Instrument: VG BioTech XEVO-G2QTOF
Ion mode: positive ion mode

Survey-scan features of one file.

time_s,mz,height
314,470.257,3.4e2
314,753.313,2.6e2
314,112.017,2.1e2
316,451.246,6.7e2
316,170.088,5.1e2
316,871.367,2.4e2
316,543.232,1.9e2
317,287.235,7.2e2
317,285.221,4.6e2
317,323.258,3.2e2
317,433.218,4.9e2
317,344.144,4.0e2
317,147.117,3.8e2
317,233.184,2.0e2
317,570.234,1.9e2
317,235.171,1.7e2
317,259.204,1.4e2
318,111.020,3.5e2
318,159.115,2.9e2
318,299.201,1.9e2
318,110.020,1.9e2
319,111.080,1.7e2
322,421.277,6.5e2
322,719.324,5.3e2
322,488.271,3.4e2
322,587.346,2.5e2
323,487.272,4.8e2
323,455.284,3.2e2
323,170.093,2.9e2
323,141.090,2.5e2
323,119.085,2.5e2
323,217.195,1.8e2
323,181.123,1.6e2
324,471.264,5.8e2
324,444.316,5.1e2
324,233.154,2.4e2
324,170.084,2.2e2
326,273.221,6.3e2
326,231.050,5.6e2
327,710.322,4.5e2
327,1072.492,4.0e2
327,283.210,3.7e2
327,1187.477,2.8e2
327,436.254,2.6e2
327,306.256,2.1e2
327,199.148,2.1e2
330,285.220,6.8e2
330,652.239,6.1e2
330,432.226,4.4e2
330,125.060,3.9e2
330,413.214,3.4e2
330,1167.406,3.1e2
330,389.286,2.7e2
330,455.277,2.4e2
330,619.262,1.6e2
330,317.210,1.3e2
331,215.179,6.7e2
331,765.361,5.9e2
331,1152.472,5.2e2
331,107.085,3.6e2
331,267.210,3.1e2
331,1194.454,2.7e2
331,571.311,2.1e2
331,145.102,1.9e2
333,553.303,5.7e2
333,281.156,3.4e2
333,95.084,3.2e2
333,535.288,2.6e2
333,766.381,2.5e2
333,143.107,1.7e2
334,151.074,3.7e2
334,201.164,3.0e2
334,171.096,2.0e2
334,459.229,1.4e2
337,451.222,1.8e2
338,233.193,3.3e2
338,552.234,3.3e2
338,417.236,2.8e2
338,153.127,2.3e2
339,181.122,2.6e2
339,173.130,2.4e2
339,553.248,1.8e2
340,571.185,5.9e2
340,541.269,5.8e2
340,576.302,5.2e2
340,471.273,4.8e2
340,406.203,4.7e2
340,409.132,4.5e2
340,169.050,3.8e2
340,158.962,3.5e2
340,535.232,3.0e2
340,455.267,2.0e2
341,127.038,7.3e2
341,444.318,5.9e2
341,459.161,5.9e2
341,721.343,5.7e2
341,407.257,5.1e2
341,293.212,5.1e2
341,109.027,3.7e2
341,625.262,3.4e2
